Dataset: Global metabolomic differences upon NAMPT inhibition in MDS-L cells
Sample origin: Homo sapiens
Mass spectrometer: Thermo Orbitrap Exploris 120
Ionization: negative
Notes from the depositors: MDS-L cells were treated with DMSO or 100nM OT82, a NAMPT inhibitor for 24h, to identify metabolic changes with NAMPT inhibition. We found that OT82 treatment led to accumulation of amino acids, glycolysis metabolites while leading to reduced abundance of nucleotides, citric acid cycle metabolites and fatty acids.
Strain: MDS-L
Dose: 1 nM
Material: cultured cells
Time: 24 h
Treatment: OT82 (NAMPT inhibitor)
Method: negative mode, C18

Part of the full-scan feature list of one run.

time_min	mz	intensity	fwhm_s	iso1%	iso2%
3.80	185.118	1.7e5	2	-	-
3.80	450.359	1.7e5	3	25	-
3.80	197.901	1.7e5	1	-	-
3.80	89.941	1.5e5	2	-	-
3.80	149.061	1.4e5	1	-	-
3.80	243.160	1.3e5	1	-	-
3.80	105.955	1.2e5	2	-	-
3.80	297.153	1.1e5	2	-	-
3.80	187.134	1.1e5	1	-	-
3.80	227.129	1.1e5	2	-	-
3.80	240.876	1.0e5	1	-	-
3.80	91.939	8.6e4	2	-	-
3.80	232.925	8.0e4	1	-	-
3.80	343.213	6.9e4	1	-	-
3.80	148.907	4.1e4	2	-	-
3.80	306.077	3.9e4	2	-	-
3.80	88.040	3.8e4	4	-	-
3.80	177.903	2.7e4	2	-	-
3.80	125.899	3.4e5	3	-	-
3.80	149.945	2.8e5	2	-	-
3.80	238.913	2.7e5	1	-	-
3.80	162.931	2.5e5	1	-	-
3.80	118.927	2.5e5	4	-	-
3.80	203.869	1.5e5	2	-	-
3.80	205.867	1.4e5	2	-	-
3.80	352.856	1.3e5	1	-	-
3.80	178.945	9.8e4	2	-	-
3.80	161.914	9.6e4	1	-	-
3.80	237.916	8.3e4	1	-	-
3.80	199.134	8.0e4	1	-	-
3.80	154.947	7.1e4	7	-	-
3.80	130.087	6.7e4	4	-	-
3.80	200.945	6.6e4	2	-	-
3.80	429.333	6.2e4	2	-	-
3.80	271.192	5.8e4	3	-	-
3.80	436.343	5.6e4	2	-	-
3.80	241.145	5.5e4	2	-	-
3.80	252.874	5.3e4	1	-	-
3.80	254.872	3.8e4	1	-	-
3.80	155.963	3.2e4	1	-	-
3.81	98.972	3.4e5	2	-	-
3.81	213.150	3.0e5	1	-	-
3.81	176.949	2.3e5	2	-	-
3.81	325.184	1.9e5	2	-	-
3.81	236.916	1.4e5	1	-	-
3.81	103.004	1.2e5	4	-	-
3.81	240.908	1.2e5	1	-	-
3.81	122.970	1.2e5	1	-	-
3.81	174.954	1.1e5	2	-	-
3.81	285.207	1.0e5	1	-	-
3.81	165.019	8.9e4	10	-	-
3.81	353.200	6.1e4	1	-	-
3.81	299.223	6.0e4	1	-	-
3.81	215.165	5.5e4	2	-	-
3.81	290.903	5.2e4	1	-	-
3.81	219.864	4.9e4	2	-	-
3.81	239.912	4.6e4	2	-	-
3.81	299.186	3.9e4	4	-	-
3.81	142.980	3.7e4	2	-	-
3.81	158.993	3.5e4	2	-	-
3.81	129.092	3.4e4	3	-	-
3.81	172.958	2.0e5	20	-	-
3.81	96.976	1.9e5	2	-	-
3.81	156.997	1.1e5	2	-	-
3.81	227.165	7.1e4	1	-	-
3.81	163.941	5.4e4	3	-	-
3.81	98.956	5.0e4	1	-	-
3.81	229.181	4.9e4	1	-	-
3.81	205.072	4.0e4	5	-	-
3.82	217.003	2.3e5	3	-	-
3.82	119.035	9.1e4	15	-	-
3.82	313.238	8.2e4	2	-	-
3.82	143.108	7.5e4	2	-	-
3.82	243.197	6.5e4	2	-	-
3.82	346.056	6.5e4	5	-	-
3.82	147.030	5.5e4	17	-	-
3.82	311.223	4.3e4	2	-	-
3.82	283.191	3.9e4	1	-	-
3.82	164.072	3.3e4	3	-	-
3.82	161.082	3.1e4	3	-	-
3.82	157.123	3.2e5	1	-	-
3.82	116.934	2.8e5	4	-	-
3.82	133.014	1.3e5	19	-	-
3.82	327.254	9.6e4	1	-	-
3.82	241.181	6.2e4	2	-	-
3.82	148.924	3.6e4	2	-	-
3.82	206.906	3.0e4	1	-	-
3.82	93.001	2.9e4	10	-	-
3.82	132.929	2.3e5	4	-	-
3.82	164.896	1.2e5	6	-	-
3.82	241.075	6.4e4	15	-	-
3.82	204.904	5.4e4	3	-	-
3.82	933.927	4.8e4	1	-	-
3.82	202.903	4.5e4	3	-	-
3.82	339.200	4.4e4	2	-	-
3.82	838.336	4.1e4	1	-	-
3.83	171.139	3.5e5	2	-	-
3.83	160.893	2.1e5	5	-	-
3.83	159.894	2.1e5	5	-	-
3.83	238.870	1.5e5	7	-	-
